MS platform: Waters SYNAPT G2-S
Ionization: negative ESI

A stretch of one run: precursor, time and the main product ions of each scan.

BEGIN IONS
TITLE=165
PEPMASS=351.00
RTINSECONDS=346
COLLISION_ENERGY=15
115.9140 5
118.9438 8
132.0455 7
141.0003 5
158.8891 5
158.9348 14
162.0228 10
175.0240 8
178.0709 6
192.9770 5
212.0023 100
213.0088 4
213.9971 8
217.0144 7
222.8958 5
233.0069 5
247.0717 5
254.9742 4
270.9360 4
288.1628 4
306.6687 5
345.6969 7
END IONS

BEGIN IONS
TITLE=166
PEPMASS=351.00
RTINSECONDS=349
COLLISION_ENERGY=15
107.0476 9
114.9872 4
115.0036 4
123.0436 4
128.0382 4
132.0450 7
141.0012 8
151.0406 20
152.9172 5
154.9200 4
158.9341 13
158.9418 7
175.0120 4
181.0359 5
190.8733 6
212.0013 100
227.9272 4
230.9958 17
231.0645 4
247.0707 4
271.9333 6
307.0959 6
END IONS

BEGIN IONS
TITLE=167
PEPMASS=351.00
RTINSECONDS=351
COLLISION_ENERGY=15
107.0496 19
115.0031 6
115.0411 4
116.9291 3
118.9472 4
119.9387 4
132.0455 5
142.9984 3
151.0399 91
152.0433 10
162.0229 8
187.0087 7
212.0018 41
212.9989 3
222.9954 3
230.9971 100
231.0665 5
231.9971 6
232.0041 6
232.9931 4
275.1248 4
333.9281 4
END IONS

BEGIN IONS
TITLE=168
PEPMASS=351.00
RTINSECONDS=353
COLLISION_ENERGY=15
106.0429 2
107.0498 9
108.0554 1
115.0597 2
121.0309 3
123.9020 1
126.0060 2
132.0456 1
151.0398 85
152.0429 8
153.0552 2
158.9357 2
187.0103 2
212.0021 13
213.0066 3
230.9968 100
231.9980 10
232.9899 4
234.9961 1
252.9808 5
273.9760 2
282.9103 2
END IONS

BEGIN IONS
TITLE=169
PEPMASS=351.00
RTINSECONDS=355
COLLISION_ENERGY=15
107.0465 1
107.0512 9
121.0263 1
121.0300 2
128.0374 2
132.0455 2
151.0398 73
152.0396 2
152.0457 8
175.0242 2
187.0094 2
212.0013 7
221.9976 2
230.9966 100
232.0004 8
232.9918 9
233.0006 2
238.0498 1
252.9812 1
270.9758 1
END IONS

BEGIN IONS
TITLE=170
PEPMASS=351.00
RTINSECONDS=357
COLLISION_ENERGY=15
107.0503 13
118.9415 1
151.0401 75
152.0440 2
153.0494 1
187.0074 2
208.9899 1
212.0020 5
230.9966 100
232.0003 10
232.9953 4
233.0045 2
END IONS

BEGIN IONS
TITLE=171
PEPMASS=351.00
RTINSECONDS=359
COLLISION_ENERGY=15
106.0406 1
107.0506 11
108.0211 1
108.0513 1
121.0283 3
123.0442 2
149.0229 2
151.0397 71
152.0414 4
152.0461 2
158.9349 1
187.0063 2
212.0018 6
230.9964 100
231.9988 9
232.9911 2
232.9996 2
END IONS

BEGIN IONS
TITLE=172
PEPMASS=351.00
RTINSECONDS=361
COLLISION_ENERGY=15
107.0501 11
121.0323 1
151.0400 60
152.0425 5
162.0234 1
187.0064 2
212.0009 4
230.9963 100
231.9996 13
232.9921 3
252.9779 1
END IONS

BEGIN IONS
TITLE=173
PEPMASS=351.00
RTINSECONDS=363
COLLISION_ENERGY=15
106.0430 2
107.0499 12
108.0524 1
118.9414 2
121.0282 2
151.0397 76
152.0435 7
187.0073 4
212.0008 5
230.9960 100
232.0008 9
232.9908 3
233.0005 1
END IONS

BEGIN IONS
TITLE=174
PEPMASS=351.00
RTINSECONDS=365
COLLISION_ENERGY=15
106.0419 1
107.0493 10
107.0528 3
108.0536 1
116.9293 1
121.0287 1
123.0436 2
124.0074 1
151.0396 73
152.0444 8
153.0459 1
187.0061 5
200.9859 1
212.0023 3
218.1039 2
230.9963 100
231.9997 14
232.9868 1
232.9952 6
233.0142 2
252.9818 1
270.9768 1
END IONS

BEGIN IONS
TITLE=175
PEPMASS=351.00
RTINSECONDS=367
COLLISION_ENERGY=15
107.0505 18
108.0214 1
108.0524 1
121.0305 2
151.0402 73
152.0431 9
153.0432 1
162.0237 1
187.0064 3
212.0005 1
230.9965 100
231.9994 11
232.9927 4
233.0063 2
252.9803 3
END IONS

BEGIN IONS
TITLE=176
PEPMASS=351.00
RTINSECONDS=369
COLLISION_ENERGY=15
106.0419 3
107.0499 8
151.0397 64
152.0429 6
187.0072 3
188.0006 1
218.1045 2
230.9963 100
231.9995 9
232.9932 4
233.0031 1
252.9778 2
273.9807 1
END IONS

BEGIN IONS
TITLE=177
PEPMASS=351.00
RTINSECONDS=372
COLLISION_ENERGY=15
107.0500 13
108.0531 1
118.9421 1
123.0457 1
151.0397 57
152.0434 5
187.0058 2
208.9868 2
212.0022 3
230.9957 100
232.0000 10
232.9899 2
232.9964 4
233.0101 3
252.9787 2
END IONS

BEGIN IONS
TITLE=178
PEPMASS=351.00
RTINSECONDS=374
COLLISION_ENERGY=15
106.0416 2
107.0509 14
123.0454 5
124.0087 1
132.0445 1
151.0397 68
152.0409 5
152.0466 2
187.0068 6
208.9861 1
212.0027 3
214.0033 1
230.9970 100
232.0002 9
232.9936 7
233.0109 4
252.9790 3
271.1061 1
273.0640 1
END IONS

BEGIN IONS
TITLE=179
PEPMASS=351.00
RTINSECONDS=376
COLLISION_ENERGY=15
106.0425 4
107.0495 17
108.0214 1
108.0534 2
123.0438 3
149.0247 1
151.0396 87
152.0438 5
153.0551 5
153.0592 2
158.9325 1
187.0052 4
212.0007 10
213.0045 1
230.9962 100
231.9993 17
232.9934 12
233.0101 2
233.0163 6
234.0149 2
252.9792 2
271.9348 1
END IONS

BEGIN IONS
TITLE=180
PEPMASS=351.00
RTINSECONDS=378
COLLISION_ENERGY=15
107.0503 8
108.0511 2
123.0459 1
131.0360 1
132.0444 2
146.0625 3
151.0396 78
152.0430 8
153.0563 3
175.0284 1
187.0048 4
187.0132 1
188.0011 1
190.0192 2
212.0008 12
230.9963 100
232.0001 7
232.9907 4
233.0052 2
233.0131 8
252.9809 3
270.9744 1
END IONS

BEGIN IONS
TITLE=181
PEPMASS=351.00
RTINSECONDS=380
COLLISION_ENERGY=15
107.0495 11
113.0236 3
114.0286 2
131.0355 2
146.0601 5
151.0397 65
152.0390 2
152.0432 5
153.0558 4
158.9338 3
172.9909 5
176.0725 7
187.0054 4
208.9922 2
212.0017 12
230.9964 100
231.9998 12
232.9929 14
233.0125 3
242.1275 2
270.9854 1
347.9889 1
END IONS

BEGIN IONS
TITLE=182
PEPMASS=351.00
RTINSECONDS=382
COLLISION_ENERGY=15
106.0444 3
107.0497 7
113.0246 8
126.0575 3
127.0042 3
131.0370 5
145.0533 4
146.0611 8
151.0392 46
152.0448 6
153.0570 5
172.9890 4
176.0720 24
187.0069 2
198.0838 3
208.9896 2
211.9998 6
230.9964 100
232.0026 3
232.9924 3
233.0112 5
278.0467 3
END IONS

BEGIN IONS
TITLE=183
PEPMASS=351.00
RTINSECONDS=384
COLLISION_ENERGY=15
107.0496 12
113.0235 8
115.0035 5
131.0369 10
132.0396 4
145.0513 4
146.0605 9
151.0398 63
152.0426 7
153.0554 5
172.9916 15
175.0247 4
176.0727 40
178.0285 4
212.0016 9
218.0998 4
230.9964 100
231.9999 11
232.9911 5
233.0173 8
252.9754 5
277.0435 5
END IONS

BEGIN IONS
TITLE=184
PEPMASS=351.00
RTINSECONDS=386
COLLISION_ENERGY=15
107.0496 15
108.0508 6
121.0293 4
128.0344 4
133.0324 4
151.0408 56
152.9174 4
153.0551 16
158.9343 5
162.0204 5
172.9889 9
172.9929 26
176.0733 32
212.0012 36
230.9966 100
231.9972 6
232.9927 12
233.0123 24
252.9805 5
277.0380 9
291.0457 4
332.7982 4
END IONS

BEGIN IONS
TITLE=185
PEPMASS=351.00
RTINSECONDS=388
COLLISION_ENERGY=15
107.0493 35
113.0239 11
118.9404 7
123.0590 6
146.0609 9
147.0637 6
151.0393 51
151.0553 7
152.0460 7
153.0547 8
154.0502 7
158.9347 7
172.9898 34
175.7854 20
176.0735 14
192.9579 6
197.0804 6
212.0036 35
220.0634 9
230.9971 100
232.9858 6
233.0147 14
END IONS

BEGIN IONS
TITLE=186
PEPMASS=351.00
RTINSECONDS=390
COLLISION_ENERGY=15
113.0236 37
120.0100 14
128.0349 16
130.0096 18
134.0644 20
146.0623 16
151.0389 84
153.0536 16
156.0652 12
172.9898 71
175.0236 16
212.0018 65
212.0086 15
213.0033 14
230.9964 100
231.0060 14
231.9996 19
232.9729 14
233.0117 33
244.7572 14
267.1346 15
281.0806 14
END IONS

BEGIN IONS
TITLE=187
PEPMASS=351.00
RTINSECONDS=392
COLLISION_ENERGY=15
109.0267 18
115.0027 18
116.0096 18
124.0125 17
132.0442 27
142.0893 17
151.0390 73
164.8373 42
172.9909 37
177.0293 40
197.0108 18
212.0006 34
213.0063 21
221.0512 19
223.0655 18
230.9942 100
247.0754 23
255.0807 17
273.0837 16
293.3435 33
309.1104 28
332.1460 17
END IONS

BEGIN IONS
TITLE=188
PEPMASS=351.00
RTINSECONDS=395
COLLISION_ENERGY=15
115.0013 17
120.9592 64
121.9699 14
124.0077 46
132.0448 19
151.0401 13
153.0540 21
156.0677 19
175.0235 25
187.1113 17
211.9992 20
212.0049 16
223.2255 20
230.9962 32
247.0755 61
253.0637 15
254.9804 15
263.0605 15
263.0724 100
291.0638 19
291.0719 19
309.0795 19
END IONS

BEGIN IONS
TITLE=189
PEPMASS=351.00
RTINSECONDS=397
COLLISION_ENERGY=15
107.0502 29
113.0229 62
115.0038 63
116.9256 29
120.9594 56
124.0045 25
137.0598 45
139.0416 41
151.0398 67
187.0063 30
211.9996 24
212.0042 71
229.1210 56
230.9987 87
247.0759 89
263.0690 100
264.0725 27
265.1211 27
271.1345 36
290.0979 27
291.0656 80
309.0794 31
END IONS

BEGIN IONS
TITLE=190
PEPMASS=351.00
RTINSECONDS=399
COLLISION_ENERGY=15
120.9597 74
124.0055 31
146.0814 42
151.0401 39
163.0233 48
165.1094 45
172.9910 80
177.0460 39
206.0826 29
208.9785 52
212.0022 100
213.0041 34
221.0702 35
225.1584 38
230.9926 34
230.9974 81
241.1166 31
248.0789 39
273.0393 34
273.9778 31
278.0726 34
306.1111 38
END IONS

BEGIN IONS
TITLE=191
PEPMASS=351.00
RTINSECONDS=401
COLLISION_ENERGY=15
113.0237 49
124.0066 66
135.0406 33
146.1046 36
151.0391 50
160.0825 40
172.9895 100
177.0442 56
188.0965 42
197.1285 75
212.0021 47
217.1215 32
229.1203 51
230.1192 50
230.9919 31
230.9975 58
254.0566 31
263.0686 32
269.0801 58
271.1293 79
272.1295 32
319.0862 33
END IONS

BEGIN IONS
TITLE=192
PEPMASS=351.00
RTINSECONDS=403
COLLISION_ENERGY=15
107.0499 14
114.0568 6
120.9590 6
124.0068 11
128.0344 6
151.0409 3
158.0419 4
158.0482 4
162.0210 3
172.9904 100
179.0342 4
187.0069 13
187.0133 3
192.0305 5
229.0519 3
229.1170 9
230.9963 22
241.1182 4
254.0580 5
263.0657 3
271.1294 7
272.1355 3
END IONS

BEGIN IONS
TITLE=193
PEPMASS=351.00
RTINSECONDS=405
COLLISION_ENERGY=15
107.0500 13
113.0242 4
121.0302 2
123.0450 3
124.0069 8
128.0340 2
142.0358 2
151.0388 3
158.0811 2
160.0416 2
172.9905 100
173.9918 3
181.9875 4
187.0045 12
187.0093 5
189.0091 3
224.9902 2
230.9963 24
254.0574 2
265.0481 2
271.1287 3
305.0771 2
END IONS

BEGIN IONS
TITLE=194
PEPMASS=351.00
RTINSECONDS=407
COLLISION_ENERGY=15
107.0493 33
108.0535 4
121.0292 3
123.0443 3
124.0059 11
149.0602 3
151.0392 12
172.9908 100
178.0713 16
187.0064 47
188.0103 6
207.0331 5
225.1273 4
226.1269 3
230.9965 80
231.0693 5
231.9959 3
232.0035 4
234.1154 3
265.0552 24
268.1393 4
271.1324 3
END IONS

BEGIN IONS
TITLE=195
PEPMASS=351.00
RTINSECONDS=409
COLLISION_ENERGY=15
107.0510 24
124.0076 27
133.0176 9
142.9811 31
151.0398 17
152.0429 9
165.0657 12
172.9905 56
178.0741 20
187.0051 37
207.0331 18
225.0494 16
225.1229 21
226.1249 22
230.9957 100
231.9971 11
232.9944 10
252.9793 14
253.0461 17
265.0540 30
267.1340 30
268.1347 12
END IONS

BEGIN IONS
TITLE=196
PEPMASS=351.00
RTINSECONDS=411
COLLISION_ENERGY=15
108.0468 26
124.0067 68
128.0339 36
142.9818 64
151.0396 100
172.9931 21
175.0221 21
199.0972 20
207.0322 18
225.1265 22
226.1266 27
228.0323 35
230.0481 29
230.9944 22
231.0010 18
231.1316 18
250.1127 19
253.0460 42
253.9837 25
254.0458 26
254.9919 26
268.1378 25
END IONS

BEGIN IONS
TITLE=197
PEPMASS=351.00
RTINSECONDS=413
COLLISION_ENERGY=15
107.0505 30
124.0065 54
128.0349 28
131.0499 20
134.0603 31
149.0620 16
150.0336 15
151.0402 69
151.0760 19
159.0435 22
175.0232 20
175.0984 16
187.0415 20
230.0460 100
230.9958 96
231.0003 33
237.0839 15
256.0202 17
268.1352 21
270.0128 21
270.9811 19
274.0797 21
END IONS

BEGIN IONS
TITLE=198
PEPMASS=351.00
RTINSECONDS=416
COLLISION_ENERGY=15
107.0490 11
107.0524 9
124.0062 11
124.0110 8
141.0015 14
143.1163 12
145.0981 11
151.0385 54
159.0428 18
159.0475 14
175.0206 8
178.0511 9
207.0346 10
230.0466 46
230.9979 100
231.1340 34
256.0221 8
256.0324 11
271.0966 9
271.1252 16
273.0760 10
273.1432 31
END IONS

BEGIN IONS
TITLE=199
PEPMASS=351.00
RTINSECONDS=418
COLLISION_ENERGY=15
107.0492 22
124.0070 41
124.0529 14
141.0021 20
151.0382 84
156.1033 12
170.0808 43
178.0517 16
198.1299 15
200.0345 11
225.0584 11
230.0440 20
230.9970 80
231.1315 59
231.1392 35
265.9559 13
271.1202 35
271.9750 11
273.1443 100
274.0365 14
290.1050 13
333.0492 15
END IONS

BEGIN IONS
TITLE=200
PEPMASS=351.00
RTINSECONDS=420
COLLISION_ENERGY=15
113.0227 28
124.0077 86
125.0330 29
141.0016 44
151.0396 93
152.0353 28
152.0467 32
165.0687 36
178.0146 30
191.0461 30
197.1696 25
204.9801 34
209.0556 50
220.9628 29
225.0506 95
230.0428 26
230.0494 47
230.9969 70
241.0520 30
253.0453 100
273.0894 28
273.1432 81
END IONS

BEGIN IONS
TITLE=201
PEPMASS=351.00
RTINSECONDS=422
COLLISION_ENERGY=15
115.0017 27
124.0068 100
141.0027 28
151.0393 44
152.0347 20
161.0257 19
165.0669 29
175.0251 18
181.9874 39
183.0782 17
207.0305 16
207.0673 35
207.1380 16
209.0410 21
225.0499 39
225.0557 33
230.0462 46
230.9955 24
252.0026 21
253.0466 68
334.0612 21
334.1053 23
END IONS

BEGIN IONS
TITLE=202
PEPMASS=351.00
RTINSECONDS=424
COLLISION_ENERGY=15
107.0507 19
123.0437 19
124.0062 100
135.0849 14
146.0832 20
151.0366 19
163.0400 18
175.0236 34
180.0665 35
187.0045 19
207.1408 17
225.0536 18
229.1175 23
230.0569 17
253.0406 18
269.1396 19
271.1149 19
271.1283 26
273.0766 89
291.0975 37
291.1271 21
304.0621 19
END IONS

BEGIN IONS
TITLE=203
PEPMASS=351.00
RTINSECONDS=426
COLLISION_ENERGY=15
107.0526 19
113.0243 47
124.0060 16
128.0348 22
138.9715 17
143.0723 18
145.0863 16
151.0394 55
157.0858 20
163.0408 36
175.0267 20
180.0641 22
205.0596 21
207.0306 14
223.1025 22
255.9824 18
269.1317 14
271.1057 14
273.0755 100
273.0948 17
291.0954 14
304.0593 21
END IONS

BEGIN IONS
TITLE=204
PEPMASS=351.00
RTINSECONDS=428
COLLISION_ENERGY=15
102.9470 41
124.0068 97
126.0002 30
138.9715 43
149.0585 26
159.0282 27
171.0048 29
181.9884 100
207.0318 92
207.1381 32
226.0630 28
255.9860 26
259.0994 33
263.0497 27
271.1570 71
273.0755 55
273.0929 38
291.1308 32
310.1741 38
333.0967 27
333.1081 31
334.1669 29
END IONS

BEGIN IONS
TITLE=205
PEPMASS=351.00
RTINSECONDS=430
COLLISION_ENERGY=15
102.9457 26
124.0072 37
181.9883 100
192.0633 20
207.1387 16
214.0538 40
216.0670 16
217.0973 17
258.0797 49
259.1063 70
263.0454 68
266.0457 21
269.1405 15
280.0567 31
280.0628 29
291.0768 14
307.0714 20
309.0874 97
310.0894 19
311.0660 49
335.0635 27
335.0724 12
END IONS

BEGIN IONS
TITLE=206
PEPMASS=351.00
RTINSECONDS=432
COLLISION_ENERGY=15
102.9471 24
118.9402 22
124.0065 76
141.0003 28
181.9884 100
183.0005 26
207.0663 50
207.0729 26
231.1333 23
258.0791 62
259.1068 65
263.0443 32
266.0458 28
271.1535 41
273.0820 23
280.0589 43
289.1159 40
309.0846 54
309.0939 31
310.0923 26
311.0678 21
335.0644 83
END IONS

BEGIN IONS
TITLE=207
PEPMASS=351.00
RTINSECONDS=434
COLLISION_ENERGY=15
102.9470 18
124.0066 48
141.8699 15
143.0733 12
152.0022 12
157.0870 12
181.9891 38
207.0681 100
207.1362 34
208.0684 18
217.0946 14
258.0776 17
259.1016 16
270.1358 14
271.0991 13
271.1552 47
272.0565 39
273.1451 12
289.1110 13
305.0858 15
309.0851 25
310.1231 12
END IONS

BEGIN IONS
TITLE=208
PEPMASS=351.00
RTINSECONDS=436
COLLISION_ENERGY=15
124.0048 18
141.0010 100
142.0014 8
142.9992 8
145.0880 8
157.0862 31
157.0902 15
181.9894 12
207.0661 7
207.0711 7
207.1369 11
229.1077 13
249.0807 9
263.0482 7
269.1393 9
270.0428 9
270.1317 12
271.0465 7
271.1522 20
272.0601 18
280.0595 7
311.0793 15
END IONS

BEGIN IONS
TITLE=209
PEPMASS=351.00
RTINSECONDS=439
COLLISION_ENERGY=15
113.0967 2
124.0073 5
128.0344 10
129.0549 2
134.9746 1
141.0006 100
142.0041 16
142.9963 9
157.0867 8
181.9888 2
207.0684 3
229.1077 5
241.0480 2
256.0742 2
259.1069 1
270.0424 11
270.0529 2
271.0437 3
271.1540 2
279.0003 3
311.0789 7
351.0017 1
END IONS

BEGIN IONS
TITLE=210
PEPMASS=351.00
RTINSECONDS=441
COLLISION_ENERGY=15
113.0242 12
121.0281 19
128.0343 6
141.0010 100
142.0038 14
142.9960 9
151.0402 4
152.9852 4
157.0859 15
164.0473 59
175.0232 4
178.9652 3
179.0708 19
199.0436 4
215.0814 11
241.0485 15
242.0534 3
256.0738 19
270.0418 16
271.0970 12
278.9998 9
311.0788 14
END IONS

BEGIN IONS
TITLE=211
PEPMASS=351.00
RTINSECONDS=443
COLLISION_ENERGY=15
113.0241 44
121.0287 28
124.0069 18
141.0015 20
147.0465 10
152.9868 10
157.0874 9
163.0408 8
164.0469 100
175.0256 14
179.0710 44
207.0683 11
207.1373 9
215.0812 9
241.0536 16
256.0735 26
269.1361 8
270.0424 10
271.0993 13
275.1032 9
307.1197 10
311.0801 8
END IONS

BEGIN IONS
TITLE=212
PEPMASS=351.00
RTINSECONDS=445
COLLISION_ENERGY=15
113.0248 52
124.0073 78
141.0011 39
152.9867 61
153.0557 28
157.0866 55
164.0479 30
177.0903 34
179.0730 33
188.0540 28
205.0537 56
209.1548 51
223.0601 33
223.0683 29
245.0808 36
256.0719 29
271.0959 35
272.1151 51
273.0782 100
275.1063 35
281.0804 32
340.0969 68
END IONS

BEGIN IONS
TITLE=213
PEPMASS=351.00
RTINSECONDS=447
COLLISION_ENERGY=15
113.0232 29
124.0066 100
141.0010 56
157.0874 46
164.0506 30
175.0256 36
178.9639 20
205.0531 33
209.1530 39
231.0647 21
239.0333 37
239.0441 26
245.0831 32
254.0598 38
271.1567 24
273.0754 77
275.1041 36
289.1295 41
309.0615 69
311.0801 37
320.1182 68
336.0288 56
END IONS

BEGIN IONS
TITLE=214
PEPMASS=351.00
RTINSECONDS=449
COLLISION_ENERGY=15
101.0248 4
106.9808 9
124.0068 53
141.0002 6
151.1102 4
157.0880 3
170.0904 5
195.1022 3
206.1277 4
212.0007 4
223.1348 4
231.0662 4
239.0341 4
254.0585 14
268.1250 8
275.0907 7
295.1363 9
309.0636 6
320.1151 100
321.1209 21
321.1315 5
336.0289 11
END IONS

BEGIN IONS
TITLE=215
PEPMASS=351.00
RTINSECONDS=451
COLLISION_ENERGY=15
106.9791 9
124.0068 39
140.9993 5
157.0857 6
181.9870 10
182.9960 3
211.0802 5
215.0578 3
241.0618 6
245.0945 4
258.0797 16
263.0436 8
268.1254 8
273.0768 3
275.0910 4
280.0603 9
309.0868 11
311.0773 3
320.1166 100
321.1170 14
322.1117 8
335.0685 3
END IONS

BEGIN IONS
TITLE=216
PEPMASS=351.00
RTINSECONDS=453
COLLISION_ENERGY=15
120.0123 12
124.0068 53
141.0011 17
149.0612 56
162.0195 11
181.9891 53
187.0082 24
223.0478 10
229.0183 17
244.0687 12
258.0787 34
263.0040 22
263.0449 43
269.0874 10
280.0582 12
291.0785 13
309.0884 20
311.0668 18
320.1177 100
321.1175 10
333.1000 11
335.0687 9
END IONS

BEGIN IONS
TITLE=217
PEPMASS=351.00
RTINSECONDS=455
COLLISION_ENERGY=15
124.0068 72
127.0754 56
149.0600 93
160.8398 34
162.0223 36
207.0330 47
208.0340 40
208.1409 31
209.0275 59
221.0489 42
222.0509 59
223.0469 40
229.0495 61
230.0569 86
230.0610 41
243.0652 35
245.0809 100
263.0040 35
269.1389 37
270.1397 32
275.0911 72
336.1292 65
END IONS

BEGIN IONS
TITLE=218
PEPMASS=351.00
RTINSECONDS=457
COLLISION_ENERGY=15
123.0450 14
124.0066 28
127.0755 11
135.0452 11
149.0609 16
162.0210 11
164.0713 17
172.1086 11
207.0326 23
208.0351 22
209.0283 15
222.0517 31
229.0504 40
230.0566 72
243.0657 20
245.0810 86
269.1383 24
270.1432 28
273.0747 12
275.0918 100
306.1345 12
336.1267 29
END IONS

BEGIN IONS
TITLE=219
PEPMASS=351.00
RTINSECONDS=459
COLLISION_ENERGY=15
123.0445 18
124.0071 29
135.0476 8
149.0610 39
151.0403 9
153.0548 8
207.1382 8
208.0373 9
229.0176 16
229.0489 20
230.0572 39
243.0670 14
245.0809 68
263.0043 20
269.1380 19
270.1415 11
273.0782 16
275.0920 100
292.0635 10
306.1350 8
336.1251 50
337.1287 13
END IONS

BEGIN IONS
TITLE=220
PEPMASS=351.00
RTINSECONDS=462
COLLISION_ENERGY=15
123.0446 10
123.0558 10
124.0067 100
128.0352 43
141.0669 15
143.0459 35
149.0615 13
153.0658 19
162.0017 13
173.0566 10
179.0468 9
187.0060 9
210.0877 21
230.0572 22
243.0648 13
245.0815 27
269.1361 10
273.0754 18
275.0916 50
296.0871 36
298.0944 15
336.1264 14
END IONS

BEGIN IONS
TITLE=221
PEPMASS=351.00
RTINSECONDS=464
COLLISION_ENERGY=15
124.0071 100
128.0348 22
130.0385 12
141.0668 24
143.0451 43
154.0872 26
162.0019 24
167.0453 13
173.0564 12
174.0648 28
175.0254 13
185.0582 14
187.0061 18
210.0898 29
252.1004 18
256.0733 15
271.0981 15
273.0738 26
273.0792 17
296.0878 42
298.0943 20
314.1031 26
END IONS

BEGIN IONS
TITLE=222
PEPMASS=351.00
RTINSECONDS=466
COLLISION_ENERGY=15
113.0247 43
114.0275 22
123.0437 14
124.0069 53
128.0341 12
153.0679 13
154.0873 49
159.0662 10
167.0383 12
172.0521 26
173.0579 90
174.0640 100
175.0231 16
177.0555 16
186.0610 12
227.0692 13
255.0667 11
256.0716 11
271.0674 12
271.0982 19
273.0754 31
273.0833 12
END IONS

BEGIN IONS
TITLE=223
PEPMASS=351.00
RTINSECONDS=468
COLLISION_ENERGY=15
113.0249 10
123.0401 7
123.0448 8
124.0071 100
136.0164 6
147.0439 5
151.0403 13
151.9858 7
154.0862 11
158.0648 9
159.0671 10
162.0212 10
162.0677 6
170.0821 16
173.0578 11
174.0621 8
174.0682 7
190.0507 10
273.0758 12
273.0895 10
275.0905 15
289.0176 6
END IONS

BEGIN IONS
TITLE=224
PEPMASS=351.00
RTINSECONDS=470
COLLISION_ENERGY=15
113.0253 17
123.0449 62
124.0070 100
136.0158 24
149.9864 9
151.0393 58
158.0627 9
158.0682 12
161.0274 9
163.0119 13
164.0463 10
170.0819 18
177.0574 13
190.0519 15
241.0522 9
242.0578 30
257.0802 37
269.1400 14
273.0771 18
273.0901 14
275.0932 77
289.0205 11
END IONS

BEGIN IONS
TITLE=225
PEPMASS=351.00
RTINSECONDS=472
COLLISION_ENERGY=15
113.0239 20
123.0446 26
124.0074 35
128.0354 6
136.0157 9
151.0393 27
157.0148 5
164.0478 67
175.0224 8
177.0593 6
179.0713 30
225.1129 6
225.1523 5
231.0763 7
241.0513 18
242.0579 67
242.0682 10
257.0813 56
273.0734 7
273.0798 7
275.0917 100
309.1444 8
END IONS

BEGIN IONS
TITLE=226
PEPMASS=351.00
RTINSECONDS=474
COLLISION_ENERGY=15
113.0234 29
115.0034 10
123.0441 27
124.0070 100
136.0184 10
151.0386 33
164.0479 86
176.0209 12
179.0712 49
239.0678 11
241.0524 26
242.0577 56
252.0112 14
257.0815 56
258.0856 12
258.0957 14
273.0737 17
273.0847 23
273.1099 24
273.1205 12
274.1145 12
275.0917 86
END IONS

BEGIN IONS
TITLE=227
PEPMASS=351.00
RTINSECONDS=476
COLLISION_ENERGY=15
109.0163 17
113.0245 44
123.0434 66
124.0071 88
128.0176 30
136.0142 17
151.0401 27
164.0470 16
176.0204 56
179.0690 18
193.0358 19
239.0729 34
242.0584 44
257.0811 42
258.0892 92
259.0895 18
273.0828 22
273.1123 100
275.0920 82
275.1004 30
275.1276 19
333.1701 27
END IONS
